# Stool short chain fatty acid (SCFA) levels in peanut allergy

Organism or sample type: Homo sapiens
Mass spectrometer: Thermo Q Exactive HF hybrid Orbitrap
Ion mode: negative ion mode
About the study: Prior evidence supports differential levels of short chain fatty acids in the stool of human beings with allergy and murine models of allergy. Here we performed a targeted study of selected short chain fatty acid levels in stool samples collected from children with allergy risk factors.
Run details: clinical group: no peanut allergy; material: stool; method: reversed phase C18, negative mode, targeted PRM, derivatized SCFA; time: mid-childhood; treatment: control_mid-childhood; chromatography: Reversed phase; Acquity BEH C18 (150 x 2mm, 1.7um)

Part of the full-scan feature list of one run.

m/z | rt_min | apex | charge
294.870 | 9.98 | 1.5e4 | -
294.121 | 9.98 | 1.3e4 | -
243.947 | 9.98 | 1.2e4 | -
306.065 | 9.99 | 2.3e4 | -
208.934 | 9.99 | 9.9e3 | -
310.142 | 10.00 | 2.4e4 | -
351.133 | 10.00 | 2.3e4 | -
159.056 | 10.00 | 1.9e4 | -
167.036 | 10.00 | 1.7e4 | -
196.885 | 10.01 | 1.2e4 | -
231.089 | 10.01 | 6.3e4 | -
285.111 | 10.01 | 5.8e4 | -
296.127 | 10.01 | 4.8e4 | -
300.122 | 10.01 | 4.8e4 | -
283.095 | 10.01 | 4.6e4 | -
242.068 | 10.01 | 4.6e4 | -
248.115 | 10.01 | 4.4e4 | -
238.085 | 10.01 | 4.3e4 | -
233.068 | 10.01 | 4.3e4 | -
238.073 | 10.01 | 4.3e4 | -
289.106 | 10.01 | 4.0e4 | -
240.100 | 10.01 | 4.0e4 | -
278.116 | 10.01 | 3.8e4 | -
160.070 | 10.01 | 3.7e4 | -
239.079 | 10.01 | 3.6e4 | -
239.068 | 10.01 | 3.5e4 | -
288.110 | 10.01 | 3.1e4 | -
271.132 | 10.01 | 2.8e4 | -
305.127 | 10.01 | 2.8e4 | -
197.046 | 10.01 | 2.5e4 | -
215.076 | 10.01 | 2.4e4 | -
320.127 | 10.01 | 2.4e4 | -
293.127 | 10.01 | 2.4e4 | -
209.104 | 10.01 | 2.3e4 | -
184.051 | 10.01 | 2.3e4 | -
290.116 | 10.01 | 2.3e4 | -
274.106 | 10.01 | 2.3e4 | -
284.090 | 10.01 | 2.3e4 | -
175.098 | 10.01 | 2.2e4 | -
293.116 | 10.01 | 2.2e4 | -
307.106 | 10.01 | 2.2e4 | -
205.109 | 10.01 | 2.2e4 | -
278.090 | 10.01 | 2.2e4 | -
206.076 | 10.01 | 2.2e4 | -
205.084 | 10.01 | 2.2e4 | -
199.081 | 10.01 | 2.2e4 | -
325.117 | 10.01 | 2.2e4 | -
311.127 | 10.01 | 2.1e4 | -
224.058 | 10.01 | 2.1e4 | -
236.115 | 10.01 | 2.0e4 | -
169.072 | 10.01 | 2.0e4 | -
199.099 | 10.01 | 2.0e4 | -
342.132 | 10.01 | 2.0e4 | -
183.088 | 10.01 | 2.0e4 | -
175.025 | 10.01 | 2.0e4 | -
292.095 | 10.01 | 1.9e4 | -
209.083 | 10.01 | 1.9e4 | -
174.025 | 10.01 | 1.9e4 | -
338.138 | 10.01 | 1.9e4 | -
192.060 | 10.01 | 1.8e4 | -
266.090 | 10.01 | 1.8e4 | -
153.041 | 10.01 | 1.7e4 | -
327.133 | 10.01 | 1.7e4 | -
174.030 | 10.01 | 1.7e4 | -
272.090 | 10.01 | 1.7e4 | -
235.095 | 10.01 | 1.7e4 | -
156.031 | 10.01 | 1.6e4 | -
158.072 | 10.02 | 5.9e4 | -
186.067 | 10.02 | 5.7e4 | -
170.047 | 10.02 | 5.6e4 | -
227.068 | 10.02 | 5.3e4 | -
245.079 | 10.02 | 5.1e4 | -
294.111 | 10.02 | 4.8e4 | -
312.122 | 10.02 | 4.6e4 | -
247.095 | 10.02 | 4.5e4 | -
179.093 | 10.02 | 4.4e4 | -
197.083 | 10.02 | 4.1e4 | -
260.115 | 10.02 | 4.0e4 | -
221.104 | 10.02 | 3.8e4 | -
247.084 | 10.02 | 3.8e4 | -
214.109 | 10.02 | 3.0e4 | -
207.052 | 10.02 | 3.0e4 | -
187.098 | 10.02 | 2.3e4 | -
286.095 | 10.02 | 1.9e4 | -
311.138 | 10.02 | 1.8e4 | -
280.132 | 10.02 | 1.8e4 | -
241.050 | 10.02 | 1.7e4 | -
187.039 | 10.02 | 1.7e4 | -
238.995 | 10.02 | 1.7e4 | -
240.911 | 10.02 | 1.6e4 | -
160.841 | 10.03 | 2.3e4 | -
393.172 | 10.03 | 1.3e4 | -
226.995 | 10.03 | 1.1e4 | -
325.013 | 10.03 | 1.1e4 | -
162.893 | 10.03 | 1.0e4 | -
182.921 | 10.04 | 1.9e4 | -
176.997 | 10.04 | 1.0e4 | -
187.941 | 10.05 | 1.3e4 | -
176.951 | 10.05 | 1.1e4 | -
235.944 | 10.05 | 1.2e4 | -
